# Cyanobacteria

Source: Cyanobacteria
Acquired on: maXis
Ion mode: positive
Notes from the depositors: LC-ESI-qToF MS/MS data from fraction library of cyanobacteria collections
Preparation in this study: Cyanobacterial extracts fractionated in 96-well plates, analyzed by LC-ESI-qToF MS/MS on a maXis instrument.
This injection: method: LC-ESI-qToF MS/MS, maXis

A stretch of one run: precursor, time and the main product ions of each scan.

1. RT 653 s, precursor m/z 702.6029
(90.9741,72)  (107.9685,63)  (146.0701,72)  (158.9630,435)  (216.9159,78)  (226.8717,66)  (226.9507,565)  (227.9703,64)  (228.9605,81)  (258.8900,69)  (294.9375,172)  (295.0961,63)  (321.8598,81)  (344.2201,63)  (362.9261,507)  (387.9248,92)  (430.9135,985)  (431.9112,106)  (441.2741,69)  (457.2476,70)  (471.7823,70)  (488.3617,61)  (498.8979,285)  (499.8901,67)  (531.8751,104)  (556.8333,63)  (561.3228,73)  (566.8866,271)  (567.8808,188)  (568.8455,61)  (569.3696,121)  (634.8757,80)  (666.4204,61)  (699.7568,61)  (700.5889,86)  (702.5975,1000)

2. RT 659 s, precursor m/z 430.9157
(147.8853,36)  (158.9636,238)  (167.0657,37)  (182.8926,38)  (185.8817,40)  (218.1034,30)  (226.9512,1000)  (226.9866,31)  (227.9560,32)  (228.9567,58)  (245.1136,40)  (294.9362,72)  (296.9980,32)  (312.3170,40)  (320.8545,35)  (335.9741,39)  (362.9256,76)  (428.2262,40)  (428.3228,32)  (428.3681,35)  (429.2390,32)  (429.3738,32)

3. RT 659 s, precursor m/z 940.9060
(148.9813,63)  (158.9627,149)  (184.8844,77)  (218.9331,84)  (226.9523,316)  (228.9580,68)  (265.9682,77)  (277.0989,77)  (362.9262,115)  (400.8988,90)  (430.9261,185)  (437.2214,70)  (438.5016,161)  (438.8293,68)  (441.3011,65)  (474.9454,66)  (484.7901,79)  (498.9076,70)  (502.8881,63)  (518.3591,63)  (522.5976,1000)  (522.7563,65)  (523.6038,355)  (524.6069,139)  (525.6120,63)  (533.2277,66)  (566.9554,114)  (634.8641,76)  (655.2847,74)  (690.8117,68)  (702.8477,66)  (750.6545,71)  (869.7482,66)  (878.6676,133)  (879.6550,88)  (937.0668,81)

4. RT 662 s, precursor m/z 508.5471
(135.0528,62)  (190.8722,52)  (226.9532,39)  (246.0677,58)  (252.8717,45)  (256.2646,88)  (257.2678,112)  (258.2730,62)  (268.3002,48)  (270.3192,53)  (284.2949,107)  (285.3000,46)  (306.8954,54)  (307.8061,46)  (346.7811,46)  (361.8004,43)  (431.8025,40)  (441.2955,323)  (441.3438,35)  (442.3016,82)  (442.8571,58)  (443.1839,60)  (443.3077,39)  (452.4879,43)  (464.5144,43)  (488.1652,43)  (505.3411,53)  (505.4078,61)  (506.3434,52)  (506.5479,29)  (508.5466,1000)

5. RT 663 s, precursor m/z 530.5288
(158.9650,104)  (163.0714,40)  (225.1312,45)  (226.9518,426)  (226.9895,36)  (245.9400,39)  (259.9116,36)  (263.1258,29)  (279.9753,32)  (288.8803,31)  (308.8969,33)  (321.8682,31)  (323.1656,37)  (326.8759,43)  (362.9297,109)  (363.9302,43)  (415.7832,52)  (424.7842,32)  (430.9176,33)  (432.4235,43)  (445.7650,31)  (463.2161,38)  (465.2252,37)  (470.2420,31)  (471.0883,47)  (483.3448,32)  (484.5883,43)  (485.6535,39)  (519.8781,31)  (527.5711,43)  (528.4979,27)  (528.5444,75)  (530.5288,1000)

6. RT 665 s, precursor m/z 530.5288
(140.9590,30)  (158.9636,134)  (162.9446,31)  (226.9523,383)  (227.9660,45)  (243.1702,32)  (243.9467,30)  (284.8255,45)  (296.2921,31)  (296.9879,31)  (322.8513,30)  (336.8396,28)  (362.9220,29)  (384.8712,31)  (392.8897,31)  (396.9240,29)  (411.9170,32)  (420.8161,36)  (430.9139,77)  (431.3983,39)  (465.1206,31)  (488.5402,32)  (491.0377,36)  (527.3616,30)  (528.3218,31)  (528.4042,33)  (528.4774,29)  (528.5272,54)  (528.8984,28)  (530.5276,1000)

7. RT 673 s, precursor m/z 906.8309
(154.0348,88)  (158.9626,169)  (216.9199,88)  (226.9509,1000)  (227.0461,88)  (227.9497,86)  (277.1744,86)  (330.2484,102)  (335.2732,86)  (362.9236,359)  (384.9480,123)  (395.2867,107)  (430.9109,263)  (472.9164,98)  (498.9042,184)  (566.8952,109)  (579.2851,86)  (634.8801,359)  (635.0117,106)  (635.8760,196)  (660.8227,90)  (661.3088,96)  (702.6014,125)  (702.8607,136)  (703.8670,104)  (749.7913,115)  (770.8406,447)  (816.8671,94)  (824.2217,117)  (861.1389,106)  (902.6879,134)  (903.5691,163)  (903.6988,223)  (904.5579,90)  (904.6123,150)  (905.2311,88)

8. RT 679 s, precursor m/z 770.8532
(143.9997,76)  (158.9656,285)  (226.9515,896)  (227.9632,89)  (298.9321,91)  (304.1995,95)  (361.9737,78)  (362.9244,549)  (370.1992,73)  (371.0881,114)  (388.8559,102)  (412.2761,99)  (416.2785,80)  (430.9135,406)  (431.9274,108)  (432.9535,76)  (433.9139,80)  (462.0517,91)  (498.9007,1000)  (502.0135,97)  (536.9291,74)  (566.8225,76)  (566.8946,793)  (569.9068,80)  (634.8688,240)  (635.8967,78)  (702.5948,760)  (702.8639,225)  (703.6043,97)  (703.8718,76)  (705.6109,80)  (717.7642,106)  (724.5787,84)  (739.3222,91)  (755.6794,91)  (768.5807,74)

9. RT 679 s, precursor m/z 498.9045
(152.0629,63)  (158.9644,188)  (184.8936,47)  (226.2495,71)  (226.9513,1000)  (227.9546,176)  (228.9549,54)  (233.0964,60)  (252.8801,87)  (294.9359,55)  (301.2145,54)  (320.8620,70)  (362.9274,274)  (363.7898,52)  (363.9242,35)  (388.8677,63)  (430.9188,76)  (431.9146,109)  (441.2382,54)  (457.1193,52)  (457.3403,42)  (465.8242,80)  (495.5363,51)  (495.5669,109)  (496.3172,64)  (496.5497,79)  (496.5819,109)  (496.8228,57)  (497.2817,247)  (497.3431,169)

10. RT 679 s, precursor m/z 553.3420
(146.1212,33)  (217.0494,32)  (226.9548,32)  (352.8915,47)  (441.2185,113)  (442.2181,44)  (442.2589,31)  (464.5235,32)  (480.9150,32)  (493.9434,32)  (497.2777,1000)  (498.2826,201)  (498.3590,34)  (499.2830,77)  (508.5381,44)  (516.5228,32)  (521.5904,31)  (538.3066,65)  (539.3148,60)  (550.6288,161)  (551.6290,41)

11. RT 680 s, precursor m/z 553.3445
(441.2186,73)  (442.2245,31)  (497.2789,1000)  (498.2801,239)  (499.2853,50)  (538.3065,32)  (550.6310,133)

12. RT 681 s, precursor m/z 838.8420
(158.9659,359)  (226.9522,1000)  (227.9592,73)  (228.9489,99)  (243.9403,75)  (294.9401,115)  (312.2678,87)  (334.2907,78)  (362.9203,147)  (428.2989,67)  (430.9130,174)  (456.8428,67)  (469.0172,85)  (494.5143,67)  (496.3395,87)  (498.8984,132)  (527.4296,68)  (542.8672,72)  (549.3183,70)  (566.8887,312)  (568.9190,94)  (610.8915,92)  (635.8862,124)  (683.8352,67)  (702.5991,207)  (702.8616,199)  (702.9417,68)  (703.5853,92)  (704.5989,83)  (728.6942,94)  (738.7813,83)  (746.7170,68)  (767.4722,78)  (770.8486,124)  (771.4805,72)  (774.3080,78)

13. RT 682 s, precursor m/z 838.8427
(158.9643,211)  (159.9654,73)  (161.0194,70)  (198.1113,60)  (226.9522,1000)  (227.9548,100)  (239.2290,73)  (294.9385,120)  (301.2148,87)  (350.8081,78)  (362.9254,204)  (366.8982,59)  (430.9192,120)  (431.9150,63)  (432.9124,65)  (441.3096,78)  (456.8431,60)  (457.8348,65)  (493.5635,67)  (498.8971,92)  (517.5259,65)  (538.8868,84)  (566.8870,317)  (567.9196,79)  (616.5029,59)  (634.8130,63)  (634.8773,201)  (635.8638,73)  (637.4434,74)  (702.5991,236)  (702.8605,146)  (703.5981,106)  (703.8729,71)  (769.2988,73)  (770.8571,82)  (805.5490,68)

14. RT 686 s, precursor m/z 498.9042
(90.9745,164)  (158.9623,422)  (162.9394,53)  (184.8871,65)  (226.9503,1000)  (227.9521,58)  (254.2843,61)  (294.9437,59)  (295.9425,119)  (320.8596,56)  (362.9279,59)  (363.9255,85)  (370.1457,65)  (386.8570,93)  (388.8478,67)  (416.3842,72)  (430.9138,90)  (455.3195,72)  (458.9852,72)  (495.5189,72)  (495.5682,320)  (495.7988,75)  (496.2884,87)  (496.3056,40)  (496.3201,100)  (496.5695,135)  (497.2801,64)  (497.3156,56)

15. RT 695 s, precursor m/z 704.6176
(72.9724,73)  (132.9862,69)  (158.9635,154)  (175.9533,60)  (226.9503,785)  (228.9580,73)  (277.1353,57)  (362.9247,278)  (363.1296,61)  (377.2017,81)  (397.9155,82)  (404.9418,57)  (424.2758,61)  (430.3154,66)  (430.9128,793)  (431.9128,130)  (487.3174,60)  (498.8954,220)  (508.1416,66)  (522.8731,70)  (548.2925,56)  (552.8693,76)  (566.8901,190)  (567.1165,64)  (567.9130,59)  (569.3782,59)  (619.5220,82)  (621.8165,59)  (646.4139,60)  (663.4371,97)  (674.7211,63)  (701.7723,73)  (702.4128,67)  (702.5961,263)  (702.6951,81)  (704.6135,1000)

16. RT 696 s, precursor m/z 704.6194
(90.9783,41)  (158.9637,111)  (226.9517,370)  (227.9545,46)  (228.9566,40)  (267.9715,36)  (284.8320,36)  (294.9312,50)  (362.9281,249)  (362.9819,39)  (364.9373,34)  (371.1075,39)  (411.2949,33)  (422.8874,36)  (428.9171,34)  (430.9132,686)  (431.9185,37)  (432.9219,33)  (433.9193,38)  (473.9528,37)  (495.2600,35)  (498.9046,76)  (499.8997,46)  (525.3977,50)  (566.8889,167)  (613.3933,39)  (620.4923,51)  (634.8751,46)  (657.9675,52)  (669.4634,36)  (685.5906,36)  (702.4055,38)  (702.4424,49)  (702.5988,298)  (702.8668,83)  (704.6170,1000)

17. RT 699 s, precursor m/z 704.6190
(158.9633,45)  (159.9725,23)  (184.1135,19)  (200.9587,18)  (226.9492,237)  (270.1615,22)  (294.9400,36)  (307.1219,18)  (340.2883,21)  (348.2687,21)  (362.9245,134)  (382.9319,17)  (430.9118,150)  (431.9149,29)  (432.3896,19)  (432.9148,26)  (435.2085,19)  (495.2606,23)  (498.9002,65)  (498.9669,20)  (500.9384,22)  (566.8823,57)  (567.8885,26)  (569.3768,18)  (569.5114,19)  (634.4220,21)  (634.8745,19)  (635.4633,19)  (647.4453,20)  (660.8024,18)  (663.4512,31)  (701.3965,25)  (701.6445,21)  (702.6017,156)  (702.8663,41)  (704.6120,1000)

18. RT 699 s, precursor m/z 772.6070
(83.8706,38)  (131.9002,38)  (145.0499,40)  (158.9635,141)  (214.1528,41)  (226.9509,468)  (294.9437,42)  (330.3425,41)  (355.3053,37)  (360.2748,46)  (362.2613,70)  (362.8786,37)  (362.9264,113)  (430.9126,274)  (432.9026,44)  (434.8930,48)  (498.8963,42)  (522.1805,48)  (522.6096,40)  (538.8114,38)  (566.8936,163)  (596.8485,44)  (661.5854,47)  (701.5810,38)  (702.5981,66)  (702.9154,43)  (703.5917,61)  (704.6137,1000)  (705.3660,43)  (705.6171,351)  (706.6233,111)  (724.5937,44)  (727.6023,60)  (770.6357,51)  (770.7626,41)  (770.8378,73)

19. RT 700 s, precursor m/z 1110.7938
(216.9288,94)  (226.9499,1000)  (227.9565,88)  (228.9605,90)  (294.9418,270)  (309.1692,112)  (326.2962,83)  (362.9278,138)  (424.8967,121)  (430.9137,847)  (431.9207,221)  (432.9196,127)  (437.8658,81)  (462.8426,107)  (498.8977,171)  (566.9070,121)  (569.3796,232)  (570.3727,101)  (636.7433,86)  (704.6149,357)  (705.6130,151)  (726.4057,105)  (770.8513,184)  (806.8070,114)  (838.8505,103)  (839.9066,81)  (906.8429,127)  (910.6649,81)  (914.2180,105)  (922.6867,81)  (938.8019,96)  (975.8416,86)  (976.8304,112)  (1042.7942,94)  (1043.7657,92)  (1076.8370,118)

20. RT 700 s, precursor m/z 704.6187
(158.9631,76)  (192.8489,18)  (200.9589,16)  (206.8762,14)  (226.8815,16)  (226.9509,115)  (228.9566,22)  (265.9711,14)  (294.9449,14)  (297.1863,22)  (320.8974,19)  (362.9257,96)  (363.9279,16)  (365.0699,14)  (375.1785,13)  (407.1955,20)  (427.2241,22)  (430.9142,165)  (431.9150,26)  (441.3215,17)  (495.2733,16)  (498.9053,73)  (509.5194,14)  (515.3179,17)  (552.3270,14)  (566.8952,26)  (569.3764,14)  (622.3719,16)  (633.3986,19)  (636.4528,17)  (663.4553,21)  (686.6010,15)  (701.5813,15)  (702.5995,113)  (702.8160,14)  (704.6162,1000)

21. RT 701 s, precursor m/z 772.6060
(132.9838,36)  (158.9650,60)  (226.9525,149)  (227.9620,48)  (362.9211,39)  (430.9164,100)  (498.8993,52)  (566.8795,71)  (566.9254,38)  (634.8985,34)  (702.6016,44)  (702.8582,42)  (703.5999,50)  (704.6143,1000)  (705.6183,511)  (706.6205,135)  (726.6119,45)  (727.5969,30)  (770.7667,32)

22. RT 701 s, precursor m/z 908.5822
(90.9782,56)  (93.0592,57)  (151.1168,51)  (158.9632,219)  (226.9507,1000)  (227.9532,108)  (283.2551,62)  (294.9261,58)  (362.9297,210)  (430.9110,51)  (439.2042,52)  (444.4210,50)  (462.3038,52)  (476.8727,52)  (494.5549,62)  (498.9675,53)  (566.8877,60)  (568.9089,55)  (576.2974,55)  (627.2225,47)  (631.2765,47)  (634.8790,122)  (635.2985,50)  (638.0757,50)  (648.4238,60)  (660.8134,51)  (702.5822,51)  (702.8607,137)  (704.6182,277)  (705.6306,137)  (726.5970,82)  (770.8443,110)  (772.5912,49)  (772.6853,60)  (903.5565,49)  (904.7015,73)

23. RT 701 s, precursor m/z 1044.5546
(158.9626,264)  (159.9635,74)  (226.9510,1000)  (227.9513,83)  (229.1837,71)  (273.0811,65)  (320.8582,83)  (322.7434,71)  (336.9266,149)  (359.2257,86)  (361.4094,68)  (362.9271,953)  (363.9244,104)  (364.9216,65)  (403.9488,92)  (404.9294,63)  (430.9087,241)  (453.1615,70)  (498.9072,123)  (524.8633,65)  (566.8694,63)  (628.4094,70)  (631.4116,65)  (634.8621,78)  (704.6099,91)  (705.6290,108)  (707.5728,92)  (770.8593,97)  (771.8612,63)  (784.6093,65)  (872.8492,68)  (906.8224,120)  (907.8452,89)  (994.0884,76)  (1000.5309,66)  (1042.8020,78)

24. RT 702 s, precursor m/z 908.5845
(158.9650,334)  (226.9516,1000)  (227.8301,52)  (228.9580,44)  (242.9218,41)  (249.1561,44)  (275.2037,51)  (294.9435,49)  (315.1762,45)  (326.1999,49)  (362.9314,94)  (365.0210,43)  (430.9351,52)  (442.3596,41)  (450.2940,45)  (496.9872,48)  (498.9059,91)  (530.2400,50)  (543.4658,45)  (552.8881,52)  (554.8132,45)  (555.2259,44)  (567.8705,46)  (576.6501,48)  (597.9883,49)  (634.8846,104)  (702.8602,83)  (704.6126,213)  (705.6252,100)  (770.8449,69)  (772.6030,84)  (840.6240,42)  (905.5670,44)  (905.6292,44)  (906.5514,60)  (906.8211,73)

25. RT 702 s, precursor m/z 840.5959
(158.9635,54)  (218.9184,45)  (226.9512,519)  (263.1582,37)  (292.2011,43)  (362.9295,63)  (378.1494,38)  (430.9120,70)  (431.9107,36)  (488.8566,38)  (550.3592,40)  (566.8879,86)  (568.8788,41)  (585.4008,60)  (585.4565,47)  (586.4029,35)  (628.1956,38)  (634.8778,58)  (683.9967,44)  (687.5879,42)  (702.6035,78)  (702.8574,83)  (703.5983,40)  (704.6172,1000)  (704.8233,54)  (705.6191,442)  (706.6196,120)  (706.9453,41)  (707.6293,61)  (728.7643,47)  (767.6213,40)  (771.8290,38)  (837.1191,41)  (837.5900,57)  (837.7585,40)  (838.8613,56)

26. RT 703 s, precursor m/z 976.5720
(114.9101,72)  (158.9631,195)  (160.9688,72)  (175.1464,99)  (226.9512,1000)  (243.9310,70)  (290.1267,99)  (293.1381,85)  (294.9380,461)  (295.9377,188)  (362.9295,243)  (430.9131,326)  (431.9272,72)  (442.3135,85)  (472.3725,99)  (498.8970,72)  (520.2415,74)  (530.8635,90)  (566.8796,83)  (573.1855,88)  (634.8665,72)  (671.5558,70)  (682.8260,88)  (702.8497,102)  (704.6178,535)  (705.6172,308)  (706.6201,155)  (707.6213,88)  (770.8335,90)  (838.8410,206)  (840.8607,70)  (840.9011,74)  (906.8571,111)  (909.5682,72)  (944.5514,92)  (973.7249,90)

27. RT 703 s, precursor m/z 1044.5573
(146.1189,67)  (158.8647,60)  (158.9644,220)  (226.9509,1000)  (281.0989,61)  (294.9435,65)  (295.9507,63)  (326.8796,56)  (352.2514,65)  (362.9255,911)  (364.9280,103)  (365.1845,64)  (365.9418,68)  (430.9124,148)  (431.9239,56)  (446.9047,56)  (448.0541,59)  (452.2770,67)  (498.9015,75)  (522.6002,96)  (551.3635,72)  (569.3987,74)  (634.9030,59)  (702.8530,114)  (704.6166,214)  (704.7155,77)  (705.6226,70)  (727.4914,63)  (770.8546,210)  (838.8489,97)  (908.6260,59)  (998.5375,61)  (999.5251,61)  (1001.5461,57)  (1005.5562,57)  (1042.7766,110)

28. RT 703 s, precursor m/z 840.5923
(158.9642,31)  (216.9237,32)  (226.9523,318)  (229.0426,34)  (291.1883,38)  (294.9427,34)  (343.2183,43)  (362.2924,31)  (362.9238,34)  (430.9060,53)  (432.9256,33)  (498.8960,135)  (509.2646,36)  (566.8871,91)  (567.9097,48)  (634.8865,75)  (675.5909,34)  (702.6052,35)  (702.8652,64)  (703.6202,58)  (703.8668,38)  (704.3223,39)  (704.5519,33)  (704.6166,1000)  (704.8823,33)  (705.6207,539)  (705.7280,42)  (706.6207,98)  (707.0558,35)  (726.6014,42)  (769.5203,34)  (772.2281,35)  (774.8243,32)  (837.3505,35)  (837.5420,52)  (838.5524,32)

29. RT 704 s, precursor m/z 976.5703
(158.9647,245)  (184.8847,161)  (215.1421,110)  (226.9515,1000)  (227.1189,84)  (227.9626,75)  (243.9406,73)  (273.1312,84)  (284.2750,73)  (294.9373,833)  (295.0670,82)  (295.9496,77)  (309.1353,93)  (364.9294,77)  (430.9135,135)  (432.9252,77)  (529.1413,79)  (553.3990,88)  (643.4479,82)  (699.5255,86)  (702.8760,198)  (702.9496,104)  (703.3771,86)  (703.6222,108)  (704.6144,541)  (705.6187,326)  (706.6240,125)  (707.6193,82)  (737.4035,106)  (797.7393,93)  (826.6208,86)  (864.5389,75)  (906.8314,97)  (909.5693,125)  (973.7447,86)  (974.7672,81)

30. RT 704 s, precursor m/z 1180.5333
(158.9707,108)  (226.9514,720)  (227.9550,86)  (255.0692,88)  (294.9407,79)  (351.8149,93)  (362.9272,372)  (425.3594,77)  (430.9168,423)  (431.9149,110)  (498.8990,1000)  (499.8969,104)  (500.9171,106)  (556.8692,84)  (566.8799,170)  (601.2300,77)  (634.8661,141)  (645.4437,93)  (672.2531,79)  (702.6066,101)  (702.8638,126)  (704.6171,315)  (705.6138,143)  (706.6154,159)  (707.6434,77)  (770.8429,194)  (800.2484,81)  (808.8464,90)  (838.8365,70)  (906.8226,73)  (906.9061,90)  (908.8611,121)  (1043.6281,88)  (1178.3160,95)  (1178.8217,88)

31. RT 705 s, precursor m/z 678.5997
(109.1005,272)  (158.9626,230)  (193.1949,146)  (226.9534,269)  (248.2492,149)  (252.2723,411)  (261.1572,175)  (264.2663,430)  (265.2478,249)  (266.2833,178)  (270.2732,159)  (282.2801,1000)  (283.2790,220)  (300.2926,259)  (300.3381,188)  (316.1665,146)  (318.2969,152)  (320.9444,168)  (336.9199,155)  (362.9278,392)  (424.3808,197)  (456.8645,181)  (460.9021,168)  (472.9050,188)  (473.8923,149)  (592.3465,162)  (609.7938,181)  (641.0063,159)  (646.6097,395)  (664.6224,761)  (665.6285,456)  (666.8452,217)  (675.4643,398)  (676.4961,194)  (676.5530,165)  (678.5931,683)

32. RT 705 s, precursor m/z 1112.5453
(158.9651,177)  (224.0338,87)  (226.9512,1000)  (227.9514,149)  (228.9461,89)  (252.8741,111)  (279.1205,70)  (281.8839,68)  (294.9381,183)  (362.9244,351)  (363.9358,91)  (430.9140,949)  (430.9827,66)  (431.9194,102)  (432.2792,106)  (432.9466,79)  (438.5170,66)  (457.2602,76)  (486.3210,89)  (498.9003,160)  (499.9070,74)  (566.2357,77)  (569.3754,191)  (570.3874,113)  (702.8721,74)  (704.6173,170)  (705.6171,98)  (709.3011,87)  (838.8283,60)  (864.7842,76)  (879.8682,76)  (960.8007,91)  (974.8014,79)  (980.7809,49)  (1095.0079,74)  (1110.1621,66)

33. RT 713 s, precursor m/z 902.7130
(90.9762,78)  (160.9659,81)  (226.9524,1000)  (243.9490,78)  (273.1762,85)  (302.1784,95)  (362.9218,123)  (363.9257,89)  (424.2298,87)  (426.3560,102)  (430.9113,153)  (457.8463,102)  (491.3052,85)  (498.9022,95)  (543.4180,87)  (562.2391,110)  (566.6224,104)  (566.8959,129)  (592.2720,89)  (608.2709,93)  (634.8834,121)  (661.5546,81)  (675.2936,78)  (702.8637,142)  (703.8497,81)  (704.6149,398)  (705.6342,131)  (706.6087,81)  (746.8568,89)  (770.8546,259)  (777.2999,131)  (838.8198,85)  (839.7162,78)  (886.5712,123)  (900.7487,112)  (902.7002,127)

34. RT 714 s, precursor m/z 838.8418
(158.9644,75)  (226.9531,316)  (228.9523,42)  (295.9463,48)  (362.9319,132)  (423.1744,47)  (430.9156,122)  (437.3552,41)  (447.8988,37)  (460.3129,58)  (495.5513,44)  (498.8993,49)  (558.3705,46)  (566.8912,197)  (626.6808,40)  (627.4833,36)  (634.8691,40)  (635.8881,36)  (678.6310,38)  (688.5390,42)  (702.5963,57)  (702.8695,155)  (703.5250,39)  (703.6002,76)  (703.9237,62)  (704.6162,1000)  (704.8580,37)  (705.0409,38)  (705.6218,498)  (706.6212,191)  (707.6328,37)  (708.8988,44)  (735.0274,39)  (770.8353,40)  (791.8308,39)  (813.5402,55)

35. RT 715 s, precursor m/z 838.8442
(158.9668,138)  (226.9522,693)  (228.9505,111)  (291.1971,86)  (294.9311,64)  (294.9613,83)  (339.0024,59)  (362.9252,265)  (368.9031,78)  (386.2592,58)  (399.3153,58)  (430.9099,147)  (558.3644,62)  (566.8921,209)  (585.4528,58)  (598.3109,74)  (608.5389,86)  (634.8848,170)  (635.8750,153)  (636.9673,90)  (676.8752,73)  (686.6400,62)  (702.6000,86)  (702.8683,74)  (703.6100,92)  (704.6165,1000)  (704.8625,92)  (705.6208,365)  (706.6206,198)  (721.9261,58)  (753.6422,67)  (768.8698,84)  (770.4877,62)  (770.8512,114)  (773.0532,70)  (806.8730,64)

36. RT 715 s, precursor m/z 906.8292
(90.9747,60)  (158.9642,196)  (162.0163,78)  (226.9520,1000)  (227.9512,95)  (267.9753,57)  (294.9450,112)  (362.9276,299)  (363.9275,52)  (430.9128,301)  (431.9120,93)  (437.1892,51)  (447.9583,57)  (498.9069,60)  (520.2427,50)  (566.8336,53)  (567.3739,56)  (567.8955,65)  (575.2615,89)  (599.8845,52)  (608.0775,66)  (613.2418,51)  (633.2556,52)  (634.8828,147)  (698.3459,52)  (702.8592,72)  (702.9767,67)  (704.6274,118)  (705.6249,56)  (770.8518,144)  (838.8459,98)  (840.4990,52)  (851.0336,53)  (902.6182,55)  (903.5634,103)  (903.7167,51)

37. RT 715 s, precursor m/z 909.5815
(158.9651,338)  (159.9707,55)  (162.9398,65)  (226.9525,1000)  (227.9582,81)  (294.9340,72)  (295.9398,83)  (310.8317,63)  (362.9245,206)  (402.3836,70)  (430.9139,137)  (432.9257,57)  (471.3100,57)  (496.2964,56)  (498.8893,56)  (540.3211,60)  (566.8942,123)  (634.8851,133)  (635.8774,133)  (641.8088,59)  (641.8693,55)  (678.6006,56)  (702.8636,62)  (704.6143,114)  (705.6141,224)  (705.7394,97)  (707.4006,56)  (770.8492,59)  (777.3812,56)  (862.5513,57)  (882.7827,70)  (904.6230,66)  (906.5791,56)  (906.7262,83)  (906.8343,81)  (907.6085,93)

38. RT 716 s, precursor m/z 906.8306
(158.0854,42)  (158.9641,101)  (226.9518,1000)  (227.9525,83)  (228.0103,54)  (265.9778,61)  (295.9458,56)  (362.9228,102)  (383.2755,40)  (430.9117,179)  (459.3945,43)  (498.9018,70)  (500.1246,41)  (519.2339,45)  (528.4219,41)  (566.8852,46)  (575.2675,48)  (614.4681,46)  (625.2855,47)  (634.8862,155)  (634.9830,42)  (702.8665,137)  (703.6136,41)  (704.6119,115)  (705.6196,58)  (770.8483,375)  (771.8499,78)  (772.6639,42)  (801.7343,45)  (838.8386,64)  (863.5664,59)  (878.2917,43)  (902.6931,56)  (903.7108,68)  (905.0475,41)  (906.8192,127)

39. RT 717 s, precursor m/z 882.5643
(156.9887,100)  (158.9640,260)  (226.9492,1000)  (227.9588,84)  (260.1961,91)  (272.9860,118)  (294.9400,102)  (335.2120,84)  (375.9194,81)  (430.9046,149)  (450.1587,91)  (453.9090,106)  (464.5193,100)  (500.2537,91)  (532.9427,93)  (551.5269,127)  (579.8566,93)  (591.2664,190)  (599.4783,95)  (602.2935,84)  (604.3614,79)  (608.2820,86)  (608.8754,149)  (630.6422,91)  (678.6196,97)  (678.6921,100)  (679.6517,106)  (701.5930,93)  (702.8483,81)  (744.6407,81)  (811.4227,84)  (824.7379,88)  (838.8539,81)  (878.6625,118)  (879.6169,81)  (880.4992,84)

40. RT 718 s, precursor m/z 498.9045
(100.9597,40)  (140.1398,37)  (144.9277,42)  (158.9654,184)  (159.9726,38)  (163.9366,30)  (208.2467,38)  (226.9510,1000)  (227.9560,60)  (227.9829,42)  (228.9531,30)  (229.9616,33)  (240.2639,38)  (255.2910,30)  (259.9582,42)  (294.9425,110)  (296.9941,33)  (320.8616,34)  (362.9271,200)  (388.8576,36)  (399.4091,33)  (417.3222,33)  (430.9088,167)  (470.1940,38)  (478.2686,30)  (494.5800,31)  (495.5707,171)  (495.8201,36)  (495.8511,36)  (496.3073,80)  (496.5658,77)  (496.8286,31)
